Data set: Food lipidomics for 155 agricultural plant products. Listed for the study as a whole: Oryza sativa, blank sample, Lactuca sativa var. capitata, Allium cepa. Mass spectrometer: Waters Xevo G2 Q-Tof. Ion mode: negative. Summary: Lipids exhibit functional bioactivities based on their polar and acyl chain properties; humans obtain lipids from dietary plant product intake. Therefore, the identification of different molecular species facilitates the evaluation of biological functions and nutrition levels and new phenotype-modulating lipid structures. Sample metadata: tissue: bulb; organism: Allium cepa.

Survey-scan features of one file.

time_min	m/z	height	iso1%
10.27	123.0554	2.0e2	-
10.28	144.8806	4.2e2	-
10.29	727.4117	2.3e2	-
10.29	322.7138	4.9e2	-
10.29	672.4714	2.2e2	-
10.29	195.8080	6.0e2	-
10.30	754.4381	4.0e2	-
10.31	148.0539	1.8e2	-
10.31	123.0525	2.4e2	-
10.31	692.4290	4.6e2	-
10.31	106.0403	2.6e2	-
10.32	673.4768	2.0e2	-
10.32	485.2826	1.8e2	-
10.33	322.7176	4.0e2	-
10.33	732.4383	1.9e2	-
10.33	430.6304	1.8e2	-
10.33	137.0086	3.4e2	-
10.33	195.8092	2.8e2	-
10.34	672.4676	3.7e2	-
10.34	124.0507	2.8e2	-
10.35	123.0565	4.3e2	-
10.35	320.7183	3.9e2	-
10.35	144.8829	2.7e2	-
10.35	182.8350	1.9e2	-
10.36	697.4800	2.6e2	-
10.36	142.8834	2.9e2	-
10.36	146.8797	1.9e2	-
10.36	195.8093	3.6e2	-
10.37	219.8417	3.1e2	-
10.37	673.4861	2.1e2	-
10.37	322.7123	3.6e2	-
10.37	119.9466	2.5e2	-
10.38	695.4613	6.0e2	-
10.38	197.8091	4.3e2	-
10.38	106.0397	4.3e2	-
10.38	199.8051	2.9e2	-
10.38	204.9418	3.2e2	-
10.39	485.2850	2.5e2	-
10.39	672.4706	3.9e2	-
10.39	201.9558	3.3e2	-
10.40	136.0499	3.7e2	-
10.40	739.4549	2.0e2	-
10.41	320.7126	5.9e2	-
10.41	101.9329	4.3e2	-
10.41	692.4385	3.4e2	-
10.41	698.4740	2.1e2	-
10.41	727.3998	4.2e2	-
10.41	324.7137	1.8e2	-
10.42	219.8443	4.8e2	-
10.42	130.0395	2.6e2	-
10.43	148.0500	2.8e2	-
10.43	146.8782	2.6e2	-
10.43	695.4477	2.5e2	-
10.44	694.4626	6.7e2	48
10.44	195.8109	3.9e2	-
10.44	938.5295	2.2e2	-
10.45	320.7194	3.3e2	-
10.45	134.0351	2.8e2	-
10.45	136.0496	4.4e2	-
10.45	138.0203	2.2e2	-
10.46	119.9477	2.4e2	-
10.46	144.8805	4.9e2	-
10.46	734.4584	3.4e2	-
10.47	318.7226	1.8e2	-
10.48	195.8065	5.0e2	-
10.48	672.4570	2.7e2	-
10.48	699.4888	2.1e2	-
10.49	692.4197	2.2e2	-
10.49	187.9418	2.0e2	-
10.50	197.8093	6.1e2	-
10.50	322.7126	5.8e2	-
10.50	732.4538	2.1e2	-
10.50	377.2728	3.4e2	-
10.50	150.0676	1.9e2	-
10.51	148.0505	3.5e2	-
10.51	231.9295	2.8e2	-
10.51	106.0393	4.5e2	-
10.51	136.0495	3.0e2	-
10.51	727.4048	1.8e2	-
10.52	322.7181	4.9e2	-
10.52	135.0505	1.8e2	-
10.53	324.7123	5.4e2	-
10.53	144.8804	4.7e2	-
10.53	672.4619	4.0e2	-
10.53	146.9620	2.6e2	-
10.54	221.8404	4.3e2	-
10.54	125.0346	2.2e2	-
10.54	197.8055	4.4e2	-
10.54	318.7162	1.9e2	-
10.55	692.4376	3.9e2	-
10.56	144.8841	2.7e2	-
10.56	430.6302	2.2e2	-
10.57	694.4540	5.4e2	-
10.57	122.0339	2.6e2	-
10.57	157.9314	3.2e2	-
10.57	146.8800	2.0e2	-
10.57	101.9324	2.0e2	-
10.58	485.2825	2.8e2	-
10.58	197.8088	4.7e2	-
10.58	791.4101	1.8e2	-
10.59	106.0421	3.8e2	-
10.59	146.9666	2.5e2	-
10.59	142.8806	3.6e2	-
10.60	123.0549	2.6e2	-
10.60	769.4157	5.7e2	-
10.60	754.4191	2.6e2	-
10.60	181.9374	1.8e2	-
10.60	199.8054	2.1e2	-
10.61	159.9757	3.0e2	-
10.61	113.0329	2.1e2	-
10.61	182.8384	1.9e2	-
10.62	127.0495	3.7e2	-
10.63	134.0370	2.6e2	-
10.63	694.4490	5.5e2	-
10.63	162.8394	1.9e2	-
10.64	144.8778	6.2e2	-
10.64	204.9373	4.1e2	-
10.64	146.9630	3.1e2	-
10.64	286.7512	1.9e2	-
10.65	694.4609	3.2e2	-
10.65	754.4231	3.7e2	-
10.65	672.4763	3.1e2	-
10.65	142.8875	1.8e2	-
10.65	692.4300	5.3e2	-
10.65	673.4772	2.9e2	-
10.65	699.4932	2.0e2	-
10.66	695.4571	6.3e2	-
10.66	137.0065	2.6e2	-
10.67	146.8789	2.2e2	-
10.68	100.9372	6.4e2	-
10.68	197.8100	3.5e2	-
10.68	692.4386	3.0e2	-
10.68	137.0351	2.2e2	-
10.68	219.8433	2.5e2	-
10.68	134.0399	2.0e2	-
10.69	144.8820	6.8e2	-
10.69	106.0395	2.7e2	-
10.69	157.9305	2.0e2	-
10.70	195.8093	5.0e2	-
10.70	123.0557	3.0e2	-
10.70	754.4337	2.5e2	-
10.70	134.0356	2.7e2	-
10.70	732.4413	2.7e2	-
10.71	320.7177	4.2e2	-
10.72	158.9730	5.7e2	-
10.72	148.0543	4.8e2	-
10.72	107.0236	2.1e2	-
10.73	695.4679	3.5e2	-
10.73	697.4987	2.1e2	-
10.73	812.3856	1.8e2	-
10.74	322.7129	5.0e2	-
10.74	162.8406	2.3e2	-
10.75	219.8482	3.2e2	-
10.75	144.8819	4.3e2	-
10.75	123.0570	2.6e2	-
10.75	694.4444	2.0e2	-
10.76	127.0551	2.1e2	-
10.76	187.9407	2.8e2	-
10.77	136.0517	2.9e2	-
10.78	199.8036	3.0e2	-
10.78	754.4338	2.5e2	-
10.78	428.6271	1.9e2	-
10.79	485.2869	2.3e2	-
10.80	699.4887	2.1e2	-
10.80	754.4161	1.8e2	-
10.81	137.0311	3.0e2	-
10.81	697.4826	2.9e2	-
10.82	130.0453	2.1e2	-
10.82	146.9641	2.4e2	-
10.82	734.4626	1.8e2	-
10.83	695.4616	5.2e2	-
10.84	197.8084	6.8e2	-
10.84	672.4683	4.5e2	34
10.84	123.0611	1.9e2	-
10.84	199.8054	2.0e2	-
10.84	124.0499	5.5e2	-
10.85	320.7169	5.5e2	-
10.85	692.4301	3.6e2	-
10.85	127.0518	4.2e2	-
10.85	219.8449	4.1e2	-
10.85	201.9535	1.9e2	-
10.86	737.4447	2.2e2	-
10.87	324.7132	2.8e2	-
10.88	182.8377	2.4e2	-
10.88	106.0390	2.2e2	-
10.88	696.4738	1.9e2	-
10.88	754.4267	2.7e2	-
10.89	142.8825	3.6e2	-
10.89	377.2737	3.1e2	-
10.89	485.2843	3.7e2	-
10.89	150.0680	2.0e2	-
10.89	130.0414	2.2e2	-
10.90	101.9314	3.1e2	-
10.90	157.9323	2.1e2	-
10.91	670.4431	5.9e2	-
10.91	318.7238	2.8e2	-
10.91	756.4317	1.8e2	-
10.91	123.0568	4.3e2	-
10.92	672.4780	3.3e2	-
10.92	187.9427	2.9e2	-
